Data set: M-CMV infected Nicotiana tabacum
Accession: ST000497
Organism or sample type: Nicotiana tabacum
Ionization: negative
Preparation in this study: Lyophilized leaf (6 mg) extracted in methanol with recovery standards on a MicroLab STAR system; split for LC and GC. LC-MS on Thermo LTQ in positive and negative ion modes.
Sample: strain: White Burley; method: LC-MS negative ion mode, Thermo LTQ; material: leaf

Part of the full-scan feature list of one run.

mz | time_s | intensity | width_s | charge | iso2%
86.4 | 13 | 9.8e2 | 4 | - | -
90.3 | 16 | 1.2e3 | 10 | - | -
222.2 | 17 | 6.4e2 | 2 | - | -
86.3 | 25 | 1.1e3 | 16 | - | -
178.3 | 28 | 8.3e2 | 9 | - | -
244.8 | 28 | 6.2e2 | 18 | - | -
405.0 | 33 | 1.9e3 | 2 | 1 | -
382.6 | 34 | 2.0e3 | 1 | 1 | -
219.1 | 34 | 1.2e3 | 2 | - | -
85.1 | 34 | 9.6e2 | 2 | - | -
332.0 | 35 | 1.0e3 | 2 | - | -
300.3 | 35 | 8.3e2 | 3 | - | -
203.0 | 35 | 4.6e3 | 2 | - | -
393.0 | 35 | 4.5e3 | 4 | - | -
98.1 | 35 | 2.0e3 | 3 | - | -
454.9 | 35 | 1.7e3 | 3 | - | -
281.2 | 35 | 6.9e2 | 4 | - | -
294.8 | 36 | 1.7e3 | 2 | - | -
305.0 | 36 | 4.8e3 | 3 | - | -
207.0 | 36 | 4.3e3 | 3 | - | -
150.1 | 36 | 1.4e3 | 2 | - | -
169.0 | 36 | 1.2e3 | 4 | - | -
409.1 | 37 | 3.5e3 | 2 | - | -
427.1 | 37 | 2.4e3 | 2 | - | -
175.1 | 37 | 4.2e3 | 2 | - | -
345.0 | 37 | 3.9e3 | 2 | - | -
327.1 | 37 | 3.6e3 | 2 | - | -
391.1 | 37 | 2.2e3 | 2 | - | -
350.1 | 37 | 1.8e3 | 1 | - | -
206.1 | 38 | 4.8e3 | 2 | - | -
271.0 | 38 | 3.9e3 | 2 | - | -
383.0 | 38 | 3.3e3 | 2 | - | -
218.0 | 38 | 3.3e3 | 4 | - | -
229.1 | 38 | 3.2e3 | 2 | - | -
456.9 | 38 | 3.2e3 | 2 | - | -
204.0 | 38 | 2.8e3 | 2 | - | -
303.0 | 38 | 2.7e3 | 5 | - | -
272.9 | 38 | 2.7e3 | 2 | - | -
202.0 | 38 | 2.4e3 | 3 | - | -
160.0 | 38 | 2.4e3 | 1 | - | -
420.9 | 38 | 2.2e3 | 3 | - | -
217.0 | 38 | 2.1e3 | 1 | - | -
410.0 | 38 | 1.8e3 | 2 | - | -
412.8 | 38 | 1.7e3 | 2 | - | -
615.9 | 38 | 1.5e3 | 2 | - | -
655.8 | 38 | 1.2e3 | 3 | - | -
235.0 | 38 | 5.0e3 | 2 | - | -
120.1 | 38 | 5.0e3 | 2 | - | -
309.9 | 38 | 4.5e3 | 1 | - | -
237.9 | 38 | 3.7e3 | 2 | - | -
515.0 | 38 | 2.9e3 | 2 | - | -
621.1 | 38 | 2.5e3 | 6 | - | -
522.1 | 38 | 2.5e3 | 3 | - | -
176.0 | 38 | 2.4e3 | 4 | - | -
676.8 | 38 | 2.4e3 | 4 | - | -
139.9 | 38 | 2.4e3 | 1 | - | -
576.0 | 38 | 2.4e3 | 2 | - | -
797.9 | 38 | 2.3e3 | 4 | - | -
757.8 | 38 | 2.2e3 | 5 | - | -
321.0 | 38 | 2.1e3 | 2 | - | -
241.0 | 38 | 2.1e3 | 4 | - | -
436.0 | 38 | 2.0e3 | 3 | - | -
413.9 | 38 | 2.0e3 | 2 | - | -
477.8 | 38 | 1.9e3 | 2 | - | -
537.8 | 38 | 1.9e3 | 4 | - | -
627.0 | 38 | 1.9e3 | 5 | - | -
297.0 | 38 | 1.9e3 | 1 | - | -
734.6 | 38 | 1.9e3 | 2 | - | -
520.9 | 38 | 1.7e3 | 3 | - | -
616.9 | 38 | 1.7e3 | 2 | - | -
557.9 | 38 | 1.7e3 | 3 | - | -
726.8 | 38 | 1.7e3 | 4 | - | -
625.8 | 38 | 1.6e3 | 2 | - | -
574.9 | 38 | 1.6e3 | 2 | - | -
613.7 | 38 | 1.5e3 | 2 | - | -
371.0 | 38 | 1.4e3 | 1 | - | -
629.8 | 38 | 1.3e3 | 2 | - | -
355.9 | 38 | 1.2e3 | 6 | - | -
993.8 | 38 | 1.1e3 | 2 | - | -
440.8 | 38 | 5.0e3 | 2 | - | -
541.8 | 38 | 4.9e3 | 2 | 1 | -
339.9 | 38 | 4.8e3 | 2 | - | -
538.7 | 38 | 4.6e3 | 2 | - | -
220.9 | 38 | 4.3e3 | 3 | - | -
716.7 | 38 | 4.2e3 | 4 | - | -
439.8 | 38 | 3.8e3 | 2 | - | -
642.7 | 38 | 3.4e3 | 2 | - | -
744.6 | 38 | 3.4e3 | 1 | - | -
322.0 | 38 | 3.2e3 | 7 | - | -
641.8 | 38 | 3.1e3 | 2 | - | -
540.8 | 38 | 3.0e3 | 2 | - | -
463.1 | 38 | 3.0e3 | 2 | - | -
623.8 | 38 | 2.9e3 | 3 | - | -
634.6 | 38 | 2.9e3 | 2 | - | -
282.0 | 38 | 2.9e3 | 3 | - | -
335.8 | 38 | 2.7e3 | 2 | - | -
421.8 | 38 | 2.7e3 | 3 | - | -
796.9 | 38 | 2.6e3 | 2 | - | -
661.8 | 38 | 2.6e3 | 2 | - | -
700.8 | 38 | 2.5e3 | 3 | - | -
685.0 | 38 | 2.5e3 | 4 | - | -
550.9 | 38 | 2.4e3 | 8 | - | -
507.0 | 38 | 2.3e3 | 2 | - | -
722.7 | 38 | 2.3e3 | 2 | - | -
912.6 | 38 | 2.2e3 | 2 | - | -
612.6 | 38 | 2.2e3 | 3 | - | -
666.0 | 38 | 2.2e3 | 6 | - | -
853.8 | 38 | 2.1e3 | 4 | - | -
586.9 | 38 | 2.1e3 | 7 | - | -
294.9 | 38 | 2.0e3 | 2 | - | -
736.9 | 38 | 1.9e3 | 3 | - | -
755.6 | 38 | 1.8e3 | 3 | - | -
419.9 | 38 | 1.8e3 | 3 | - | -
718.9 | 38 | 1.8e3 | 6 | - | -
608.9 | 38 | 1.7e3 | 3 | - | -
536.8 | 38 | 1.7e3 | 2 | - | -
507.8 | 38 | 1.5e3 | 3 | - | -
545.0 | 38 | 1.5e3 | 2 | - | -
475.8 | 38 | 1.4e3 | 3 | - | -
460.9 | 38 | 1.4e3 | 3 | - | -
639.7 | 39 | 3.8e3 | 2 | - | -
640.8 | 39 | 3.8e3 | 3 | - | -
319.9 | 39 | 3.6e3 | 2 | - | -
549.8 | 39 | 3.5e3 | 5 | - | -
650.7 | 39 | 3.2e3 | 3 | 1 | -
905.2 | 39 | 3.0e3 | 4 | - | -
743.7 | 39 | 3.0e3 | 2 | - | -
910.5 | 39 | 2.9e3 | 2 | 1 | -
751.5 | 39 | 2.8e3 | 3 | - | -
752.6 | 39 | 2.7e3 | 2 | - | -
787.8 | 39 | 2.5e3 | 2 | - | -
945.5 | 39 | 2.5e3 | 3 | - | -
635.7 | 39 | 2.3e3 | 3 | - | -
798.8 | 39 | 2.3e3 | 5 | - | -
839.9 | 39 | 2.2e3 | 4 | - | -
926.4 | 39 | 2.2e3 | 3 | - | -
782.5 | 39 | 2.2e3 | 3 | - | -
759.7 | 39 | 2.1e3 | 4 | - | -
852.7 | 39 | 2.1e3 | 4 | - | -
941.5 | 39 | 2.0e3 | 4 | - | -
534.7 | 39 | 1.7e3 | 2 | - | -
868.3 | 39 | 5.0e3 | 2 | - | -
706.6 | 39 | 4.9e3 | 2 | 1 | -
300.9 | 39 | 4.8e3 | 3 | - | -
804.5 | 39 | 4.3e3 | 3 | - | -
807.5 | 39 | 3.6e3 | 3 | - | -
462.7 | 39 | 3.4e3 | 2 | - | -
687.8 | 39 | 3.1e3 | 4 | - | -
671.7 | 39 | 3.0e3 | 2 | - | -
886.1 | 39 | 2.9e3 | 2 | - | -
873.5 | 39 | 2.5e3 | 3 | 1 | -
955.6 | 39 | 2.5e3 | 4 | - | -
730.7 | 39 | 2.4e3 | 4 | 1 | -
846.6 | 39 | 2.3e3 | 2 | - | -
740.8 | 39 | 2.3e3 | 2 | - | -
499.0 | 39 | 2.2e3 | 3 | - | -
608.0 | 39 | 2.2e3 | 3 | - | -
638.8 | 39 | 1.8e3 | 5 | - | -
484.8 | 39 | 1.6e3 | 9 | - | -
696.9 | 39 | 1.5e3 | 3 | - | -
893.2 | 39 | 1.2e3 | 5 | - | -
792.1 | 39 | 1.1e3 | 5 | - | -
788.8 | 40 | 4.5e3 | 2 | 1 | -
741.7 | 40 | 4.5e3 | 3 | - | -
672.8 | 40 | 3.1e3 | 3 | - | -
708.8 | 40 | 2.9e3 | 6 | - | -
824.9 | 40 | 2.8e3 | 3 | - | -
319.0 | 40 | 2.6e3 | 4 | - | -
690.5 | 40 | 2.6e3 | 4 | - | -
717.7 | 40 | 2.6e3 | 5 | - | -
902.0 | 40 | 2.5e3 | 3 | - | -
974.5 | 40 | 2.4e3 | 2 | 1 | -
775.5 | 40 | 2.2e3 | 4 | - | -
483.7 | 40 | 2.1e3 | 2 | - | -
586.0 | 40 | 2.1e3 | 4 | - | -
779.6 | 40 | 2.1e3 | 5 | 1 | -
674.8 | 40 | 2.1e3 | 5 | - | -
774.7 | 40 | 2.0e3 | 2 | - | -
649.8 | 40 | 2.0e3 | 6 | - | -
773.6 | 40 | 1.9e3 | 4 | - | -
890.9 | 40 | 1.8e3 | 4 | - | -
842.5 | 40 | 1.8e3 | 3 | - | -
765.7 | 40 | 1.7e3 | 3 | - | -
727.7 | 40 | 1.5e3 | 4 | - | -
618.2 | 40 | 1.5e3 | 5 | - | -
584.8 | 40 | 1.5e3 | 2 | - | -
563.9 | 40 | 1.5e3 | 8 | - | -
442.9 | 40 | 1.3e3 | 9 | - | -
646.9 | 40 | 1.3e3 | 5 | - | -
866.9 | 40 | 1.2e3 | 4 | - | -
448.0 | 40 | 4.6e3 | 3 | - | -
486.9 | 40 | 4.5e3 | 2 | - | -
424.9 | 40 | 4.4e3 | 3 | - | -
710.6 | 40 | 4.0e3 | 3 | - | -
791.6 | 40 | 3.8e3 | 5 | 1 | -
487.9 | 40 | 3.7e3 | 2 | - | -
883.5 | 40 | 3.6e3 | 4 | - | -
750.7 | 40 | 3.5e3 | 3 | 1 | -
485.8 | 40 | 3.3e3 | 2 | - | -
711.9 | 40 | 3.2e3 | 4 | 1 | -
325.9 | 40 | 3.1e3 | 5 | - | -
725.8 | 40 | 3.0e3 | 6 | - | -
423.9 | 40 | 3.0e3 | 6 | - | -
839.2 | 40 | 2.9e3 | 2 | - | -
735.0 | 40 | 2.9e3 | 3 | - | -
152.0 | 40 | 2.8e3 | 3 | - | -
488.9 | 40 | 2.7e3 | 5 | - | -
953.3 | 40 | 2.7e3 | 3 | - | -
323.0 | 40 | 2.7e3 | 11 | - | -
825.9 | 40 | 2.7e3 | 3 | - | -
697.7 | 40 | 2.7e3 | 3 | - | -
810.6 | 40 | 2.6e3 | 4 | - | -
588.9 | 40 | 2.5e3 | 5 | - | -
523.7 | 40 | 2.5e3 | 3 | - | -
956.7 | 40 | 2.5e3 | 2 | - | -
888.0 | 40 | 2.4e3 | 2 | - | -
686.9 | 40 | 2.4e3 | 4 | - | -
783.8 | 40 | 2.3e3 | 5 | - | -
383.7 | 40 | 2.3e3 | 3 | - | -
958.7 | 40 | 2.3e3 | 3 | - | -
913.4 | 40 | 2.2e3 | 4 | - | -
587.8 | 40 | 2.2e3 | 3 | - | -
822.8 | 40 | 2.2e3 | 4 | - | -
977.7 | 40 | 2.1e3 | 3 | 1 | -
691.0 | 40 | 2.1e3 | 4 | - | -
728.8 | 40 | 2.1e3 | 3 | - | -
693.9 | 40 | 2.0e3 | 3 | - | -
922.8 | 40 | 2.0e3 | 3 | - | -
939.7 | 40 | 2.0e3 | 3 | - | -
764.8 | 40 | 2.0e3 | 5 | - | -
876.7 | 40 | 2.0e3 | 2 | - | -
845.4 | 40 | 1.9e3 | 4 | - | -
863.0 | 40 | 1.9e3 | 6 | - | -
80.3 | 40 | 1.9e3 | 9 | - | -
713.7 | 40 | 1.7e3 | 6 | - | -
894.8 | 40 | 1.6e3 | 3 | - | -
965.0 | 40 | 1.6e3 | 3 | - | -
472.9 | 40 | 1.5e3 | 9 | - | -
721.8 | 40 | 1.4e3 | 6 | - | -
446.9 | 41 | 4.9e3 | 2 | - | -
323.8 | 41 | 4.7e3 | 4 | - | -
230.1 | 41 | 4.3e3 | 3 | - | -
635.1 | 41 | 4.1e3 | 2 | - | -
348.0 | 41 | 4.0e3 | 3 | - | -
735.9 | 41 | 4.0e3 | 4 | - | -
368.9 | 41 | 3.9e3 | 5 | - | -
595.1 | 41 | 3.6e3 | 1 | - | -
95.1 | 41 | 3.5e3 | 3 | - | -
548.9 | 41 | 3.4e3 | 2 | - | -
379.0 | 41 | 3.3e3 | 8 | - | -
385.9 | 41 | 3.3e3 | 4 | - | -
611.1 | 41 | 3.2e3 | 2 | - | -
384.9 | 41 | 3.0e3 | 4 | - | -
291.0 | 41 | 2.9e3 | 4 | - | -
509.9 | 41 | 2.9e3 | 3 | - | -
331.0 | 41 | 2.8e3 | 3 | - | -
446.0 | 41 | 2.8e3 | 3 | - | -
840.9 | 41 | 2.7e3 | 3 | - | -
657.8 | 41 | 2.7e3 | 3 | - | -
150.1 | 41 | 2.7e3 | 19 | - | -
935.6 | 41 | 2.6e3 | 3 | - | -
548.0 | 41 | 2.6e3 | 2 | - | -
470.9 | 41 | 2.5e3 | 4 | - | -
551.9 | 41 | 2.5e3 | 6 | - | -
450.9 | 41 | 2.5e3 | 5 | - | -
776.6 | 41 | 2.5e3 | 4 | - | -
733.9 | 41 | 2.5e3 | 4 | - | -
901.1 | 41 | 2.4e3 | 2 | - | -
378.1 | 41 | 2.3e3 | 3 | - | -
823.7 | 41 | 2.3e3 | 3 | - | -
391.9 | 41 | 2.3e3 | 2 | - | -
819.5 | 41 | 2.2e3 | 3 | - | -
508.9 | 41 | 2.2e3 | 2 | - | -
834.8 | 41 | 2.1e3 | 3 | - | -
574.4 | 41 | 2.1e3 | 5 | - | -
720.0 | 41 | 2.1e3 | 3 | - | -
456.9 | 41 | 2.0e3 | 7 | - | -
875.8 | 41 | 2.0e3 | 4 | - | -
821.9 | 41 | 1.6e3 | 5 | - | -
695.8 | 41 | 1.5e3 | 4 | - | -
336.1 | 41 | 1.4e3 | 6 | - | -
310.1 | 41 | 1.3e3 | 6 | - | -
473.9 | 41 | 1.3e3 | 5 | - | -
949.1 | 41 | 1.1e3 | 3 | - | -
102.1 | 41 | 4.8e3 | 10 | - | -
325.0 | 41 | 4.7e3 | 3 | - | -
409.1 | 41 | 4.7e3 | 2 | - | -
148.2 | 41 | 4.0e3 | 4 | - | -
307.8 | 41 | 3.8e3 | 3 | - | -
598.0 | 41 | 3.7e3 | 3 | - | -
272.1 | 41 | 3.6e3 | 5 | - | -
629.0 | 41 | 3.6e3 | 3 | - | -
302.0 | 41 | 2.9e3 | 5 | - | -
368.0 | 41 | 2.9e3 | 5 | - | -
441.9 | 41 | 2.8e3 | 4 | - | -
344.0 | 41 | 2.4e3 | 4 | - | -
533.0 | 41 | 2.3e3 | 3 | - | -
528.0 | 41 | 2.3e3 | 3 | - | -
613.2 | 41 | 2.2e3 | 4 | - | -
343.0 | 41 | 2.0e3 | 5 | - | -
795.4 | 41 | 2.0e3 | 3 | - | -
573.0 | 41 | 1.6e3 | 8 | - | -
553.0 | 41 | 1.5e3 | 7 | - | -
183.1 | 41 | 4.9e3 | 6 | - | -
284.2 | 41 | 4.8e3 | 3 | - | -
216.9 | 41 | 4.3e3 | 10 | - | -
426.0 | 41 | 4.2e3 | 3 | 1 | -
396.9 | 41 | 3.3e3 | 4 | - | -
359.0 | 41 | 3.2e3 | 5 | - | -
590.9 | 41 | 2.9e3 | 2 | - | -
651.1 | 41 | 2.6e3 | 2 | - | -
759.0 | 41 | 2.3e3 | 3 | - | -
342.0 | 41 | 2.2e3 | 5 | - | -
395.9 | 41 | 2.2e3 | 7 | - | -
514.0 | 41 | 2.0e3 | 3 | - | -
205.0 | 41 | 1.9e3 | 13 | - | -
512.9 | 41 | 1.9e3 | 3 | - | -
315.0 | 41 | 1.7e3 | 7 | - | -
480.9 | 41 | 1.7e3 | 3 | - | -
490.0 | 41 | 1.5e3 | 4 | - | -
728.1 | 41 | 1.5e3 | 7 | - | -
679.1 | 41 | 1.5e3 | 3 | - | -
603.2 | 41 | 1.3e3 | 3 | - | -
173.1 | 42 | 4.1e3 | 3 | - | -
228.1 | 42 | 3.6e3 | 4 | - | -
111.2 | 42 | 3.2e3 | 9 | - | -
177.0 | 42 | 3.1e3 | 16 | - | -
389.0 | 42 | 2.9e3 | 4 | - | -
254.4 | 42 | 2.5e3 | 3 | - | -
498.1 | 42 | 1.9e3 | 6 | - | -
304.1 | 42 | 1.8e3 | 6 | - | -
379.9 | 42 | 1.8e3 | 2 | - | -
194.3 | 42 | 1.7e3 | 4 | - | -
390.1 | 42 | 1.6e3 | 9 | - | -
570.1 | 42 | 1.4e3 | 4 | - | -
418.8 | 42 | 1.3e3 | 2 | - | -
515.1 | 42 | 1.2e3 | 5 | - | -
507.3 | 42 | 1.1e3 | 3 | - | -
321.0 | 42 | 3.4e3 | 4 | - | -
309.0 | 42 | 1.9e3 | 6 | - | -
469.0 | 42 | 1.8e3 | 7 | - | -
316.1 | 42 | 1.8e3 | 7 | - | -
526.0 | 42 | 1.5e3 | 3 | - | -
273.0 | 42 | 1.4e3 | 9 | - | -
214.1 | 42 | 1.3e3 | 5 | - | -
576.0 | 42 | 1.2e3 | 3 | - | -
466.9 | 42 | 8.8e2 | 6 | - | -
128.1 | 43 | 4.4e3 | 3 | - | -
195.1 | 43 | 3.0e3 | 8 | - | -
278.1 | 43 | 2.3e3 | 5 | - | -
81.1 | 43 | 2.1e3 | 18 | - | -
566.9 | 43 | 1.6e3 | 3 | - | -
406.9 | 43 | 1.6e3 | 4 | - | -
357.9 | 43 | 1.5e3 | 3 | - | -
562.9 | 43 | 1.5e3 | 4 | - | -
418.1 | 43 | 1.4e3 | 8 | - | -
380.9 | 43 | 1.4e3 | 5 | - | -
431.0 | 43 | 1.2e3 | 4 | - | -
639.9 | 43 | 1.0e3 | 4 | - | -
663.6 | 43 | 9.0e2 | 4 | - | -
643.7 | 43 | 8.2e2 | 3 | - | -
571.8 | 43 | 8.1e2 | 3 | - | -
154.1 | 43 | 4.3e3 | 3 | - | -
88.2 | 43 | 4.2e3 | 20 | - | -
338.9 | 43 | 2.3e3 | 7 | - | -
478.9 | 43 | 2.0e3 | 5 | - | -
398.1 | 43 | 1.8e3 | 7 | - | -
462.9 | 43 | 1.7e3 | 5 | - | -
558.8 | 43 | 1.3e3 | 5 | - | -
436.1 | 43 | 1.3e3 | 6 | - | -
520.0 | 43 | 9.6e2 | 7 | - | -
528.5 | 43 | 9.5e2 | 5 | - | -
561.9 | 43 | 9.4e2 | 3 | - | -
256.6 | 44 | 4.8e3 | 7 | - | -
175.0 | 44 | 3.0e3 | 13 | - | -
338.3 | 44 | 2.5e3 | 5 | - | -
153.1 | 44 | 2.5e3 | 5 | - | -
420.8 | 44 | 2.0e3 | 7 | - | -
461.8 | 44 | 1.9e3 | 5 | - | -
560.9 | 44 | 1.4e3 | 4 | - | -
538.0 | 44 | 1.3e3 | 5 | - | -
697.0 | 44 | 1.2e3 | 2 | - | -
430.1 | 44 | 1.1e3 | 5 | - | -
570.7 | 44 | 8.2e2 | 4 | - | -
468.1 | 44 | 8.0e2 | 5 | - | -
624.7 | 44 | 7.2e2 | 3 | - | -
218.9 | 44 | 4.3e3 | 18 | - | -
134.1 | 44 | 4.1e3 | 10 | - | -
354.1 | 44 | 3.5e3 | 6 | - | -
362.8 | 44 | 3.2e3 | 6 | - | -
356.2 | 44 | 3.2e3 | 5 | - | -
296.9 | 44 | 2.8e3 | 8 | - | -
276.7 | 44 | 2.7e3 | 5 | - | -
294.9 | 44 | 2.4e3 | 6 | - | -
235.0 | 44 | 2.2e3 | 9 | - | -
416.8 | 44 | 2.2e3 | 7 | - | -
455.0 | 44 | 2.0e3 | 6 | - | -
538.8 | 44 | 2.0e3 | 6 | - | -
476.2 | 44 | 1.8e3 | 5 | - | -
535.9 | 44 | 1.7e3 | 4 | - | -
